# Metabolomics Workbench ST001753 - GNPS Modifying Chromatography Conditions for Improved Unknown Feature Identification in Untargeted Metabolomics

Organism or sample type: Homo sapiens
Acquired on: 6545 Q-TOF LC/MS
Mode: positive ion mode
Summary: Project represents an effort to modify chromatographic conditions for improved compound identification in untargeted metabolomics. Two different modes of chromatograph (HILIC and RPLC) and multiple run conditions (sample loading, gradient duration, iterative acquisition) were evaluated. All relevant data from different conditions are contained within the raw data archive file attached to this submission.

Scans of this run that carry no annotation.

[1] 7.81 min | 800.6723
184.073 = 1000, 185.076 = 83, 800.670 = 311

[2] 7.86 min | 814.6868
184.072 = 1000, 185.076 = 89, 814.685 = 387

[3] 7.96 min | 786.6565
184.073 = 1000, 185.077 = 58, 786.655 = 159

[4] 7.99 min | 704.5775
184.073 = 1000, 185.076 = 144, 704.578 = 209

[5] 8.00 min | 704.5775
184.073 = 1000, 185.076 = 166, 704.577 = 253

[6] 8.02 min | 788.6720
184.073 = 1000, 185.076 = 165, 788.671 = 457

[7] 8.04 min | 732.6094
184.073 = 1000, 185.076 = 156, 732.608 = 289

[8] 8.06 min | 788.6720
184.072 = 1000, 185.076 = 139, 788.669 = 458

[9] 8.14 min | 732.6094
184.073 = 1000, 185.076 = 167, 732.607 = 280

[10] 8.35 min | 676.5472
184.073 = 1000, 185.076 = 145, 676.545 = 194

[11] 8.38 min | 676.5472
184.073 = 1000, 185.076 = 194, 676.546 = 182

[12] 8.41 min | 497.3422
86.096 = 48, 104.107 = 69, 105.110 = 36,
184.073 = 1000, 185.076 = 271, 479.332 = 47,
497.343 = 200

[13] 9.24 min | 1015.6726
104.107 = 59, 184.073 = 36, 496.338 = 113,
497.343 = 12, 520.341 = 128, 521.345 = 14,
599.432 = 11, 623.441 = 6, 1015.674 = 1000

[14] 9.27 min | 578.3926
104.107 = 196, 184.073 = 188, 502.327 = 42,
520.338 = 1000, 521.341 = 141

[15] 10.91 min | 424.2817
96.993 = 427, 133.082 = 138, 133.100 = 374,
195.125 = 74, 237.148 = 719, 239.145 = 1000,
239.192 = 55, 265.148 = 61, 274.243 = 176,
293.075 = 351, 296.135 = 85, 362.135 = 430,
424.284 = 143

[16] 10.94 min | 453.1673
68.892 = 8, 89.060 = 35, 133.088 = 66,
225.051 = 85, 239.149 = 39, 269.019 = 6,
312.262 = 8, 313.272 = 48, 453.167 = 1000

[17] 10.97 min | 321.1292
111.115 = 185, 111.145 = 11, 188.111 = 44,
207.038 = 103, 226.242 = 16, 321.127 = 1000

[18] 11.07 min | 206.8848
78.935 = 667, 78.955 = 90, 83.061 = 566,
108.061 = 152, 122.923 = 925, 122.961 = 42,
148.088 = 1000, 148.133 = 47, 165.113 = 168

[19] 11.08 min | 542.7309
122.924 = 538, 123.927 = 34, 206.885 = 1000,
290.846 = 538

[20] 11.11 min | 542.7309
122.924 = 328, 206.885 = 1000, 290.845 = 556

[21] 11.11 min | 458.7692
122.924 = 1000, 206.884 = 271

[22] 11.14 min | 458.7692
45.046 = 92, 122.924 = 1000, 206.884 = 428

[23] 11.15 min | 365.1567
122.922 = 100, 135.081 = 50, 211.035 = 71,
255.046 = 109, 330.144 = 122, 365.156 = 1000

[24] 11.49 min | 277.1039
45.035 = 408, 89.059 = 1000, 89.140 = 100

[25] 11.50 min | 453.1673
40.960 = 51, 45.033 = 77, 62.061 = 42,
89.056 = 53, 99.079 = 18, 133.084 = 58,
142.028 = 71, 142.055 = 7, 143.068 = 93,
155.009 = 83, 155.039 = 9, 240.153 = 31,
312.255 = 33, 313.271 = 124, 420.168 = 113,
453.168 = 1000

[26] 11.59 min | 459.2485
45.046 = 1000, 46.005 = 33, 113.060 = 34,
119.086 = 118, 120.090 = 66, 133.067 = 138,
135.078 = 123, 306.288 = 129

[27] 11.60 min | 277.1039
40.960 = 95, 71.085 = 1000

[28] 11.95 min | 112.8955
42.035 = 559, 43.015 = 772, 43.096 = 475,
56.049 = 1000

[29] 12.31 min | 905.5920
288.871 = 32, 341.300 = 50, 342.306 = 38,
627.533 = 300, 628.538 = 1000, 629.539 = 156

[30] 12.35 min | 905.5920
43.018 = 59, 149.095 = 55, 189.163 = 32,
341.297 = 36, 627.531 = 158, 628.540 = 1000,
629.548 = 185

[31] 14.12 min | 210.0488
56.050 = 1000, 151.039 = 630, 151.073 = 39,
164.088 = 172, 182.046 = 225, 210.046 = 286

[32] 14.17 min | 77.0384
44.980 = 1000, 45.006 = 39, 50.014 = 838,
50.035 = 77

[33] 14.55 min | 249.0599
79.056 = 248, 118.996 = 632, 133.095 = 60,
135.115 = 371, 191.082 = 385, 231.118 = 354,
231.169 = 24, 249.061 = 1000

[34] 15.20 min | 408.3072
81.019 = 1000, 94.026 = 192, 122.059 = 189,
136.071 = 179, 137.078 = 66, 150.090 = 121,
164.104 = 316, 178.117 = 240, 192.130 = 105,
206.148 = 256, 221.173 = 220, 222.182 = 67,
248.872 = 36, 250.177 = 540, 253.116 = 66,
262.173 = 94, 266.165 = 79, 278.165 = 113,
292.182 = 44, 300.181 = 49, 332.014 = 62,
406.291 = 47, 408.310 = 227

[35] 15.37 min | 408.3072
67.004 = 47, 73.040 = 55, 81.018 = 1000,
89.061 = 89, 94.026 = 125, 108.035 = 35,
109.047 = 34, 122.056 = 133, 137.077 = 68,
150.088 = 201, 164.103 = 36, 177.091 = 60,
178.117 = 64, 195.118 = 145, 197.190 = 34,
206.150 = 90, 208.097 = 49, 221.176 = 312,
223.094 = 92, 226.128 = 40, 236.090 = 53,
236.157 = 43, 243.249 = 34, 248.159 = 89,
250.178 = 448, 266.171 = 87, 288.072 = 49,
390.096 = 59, 391.245 = 51, 408.304 = 92

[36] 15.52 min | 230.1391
58.064 = 190, 70.063 = 112, 82.064 = 231,
107.058 = 115, 116.069 = 43, 124.087 = 194,
131.058 = 44, 148.086 = 115, 172.084 = 83,
189.110 = 229, 191.021 = 85, 230.142 = 1000

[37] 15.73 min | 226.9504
83.085 = 80, 90.976 = 1000, 95.083 = 107,
108.088 = 142

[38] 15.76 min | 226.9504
90.976 = 1000, 107.084 = 308, 125.092 = 103,
135.114 = 105

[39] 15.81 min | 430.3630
45.045 = 1000, 73.067 = 135, 90.976 = 305,
158.964 = 230, 166.087 = 50, 198.146 = 73,
226.950 = 302, 311.294 = 51, 312.306 = 50,
345.040 = 48, 386.217 = 59

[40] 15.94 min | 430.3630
45.045 = 1000, 55.055 = 118, 60.055 = 222,
81.035 = 75, 90.975 = 197, 97.103 = 218,
158.961 = 350, 185.148 = 86, 202.192 = 62,
226.948 = 482, 274.115 = 39, 275.100 = 69,
311.127 = 56, 311.291 = 108, 370.159 = 87,
399.128 = 80
